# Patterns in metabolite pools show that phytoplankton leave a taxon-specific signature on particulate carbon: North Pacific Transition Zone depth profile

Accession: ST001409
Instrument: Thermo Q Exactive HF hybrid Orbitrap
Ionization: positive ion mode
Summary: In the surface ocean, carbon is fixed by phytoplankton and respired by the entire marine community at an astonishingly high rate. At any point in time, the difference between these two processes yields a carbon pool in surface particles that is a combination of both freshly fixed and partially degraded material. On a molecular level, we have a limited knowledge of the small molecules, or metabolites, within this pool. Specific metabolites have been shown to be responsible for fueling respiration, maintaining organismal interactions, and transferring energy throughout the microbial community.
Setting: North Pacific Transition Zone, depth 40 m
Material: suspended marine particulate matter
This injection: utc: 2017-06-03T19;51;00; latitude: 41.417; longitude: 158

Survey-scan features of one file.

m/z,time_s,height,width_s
123.115,547,6.2e6,16
122.109,547,1.3e6,17
76.076,547,7.2e5,56
77.110,547,4.1e5,16
113.000,548,4.6e5,4
366.051,550,6.6e5,16
141.031,550,7.6e6,9
123.021,550,5.7e5,9
256.095,550,5.6e5,10
146.118,550,4.1e5,16
72.081,551,8.5e5,11
139.018,553,4.0e5,16
126.137,556,5.3e5,11
146.081,557,8.1e5,38
237.911,558,4.3e5,15
143.082,559,5.6e6,19
233.915,560,2.1e6,15
88.076,560,4.3e5,14
144.982,560,1.1e7,20
104.071,560,1.9e6,30
61.040,560,8.6e5,42
312.041,560,4.9e5,31
355.934,563,7.0e5,18
139.018,563,4.9e5,10
353.936,564,1.4e6,18
273.148,565,1.2e6,25
139.018,566,4.8e5,17
125.071,569,5.8e5,52
296.046,569,5.1e5,24
139.050,570,1.2e6,10
126.066,570,8.5e5,58
88.076,570,4.1e5,47
187.108,570,4.1e5,28
127.050,570,4.0e5,13
152.071,571,3.8e6,23
234.077,571,2.3e6,29
423.183,571,1.2e6,24
190.144,571,7.8e5,12
214.099,571,5.6e5,56
213.123,571,5.4e5,137
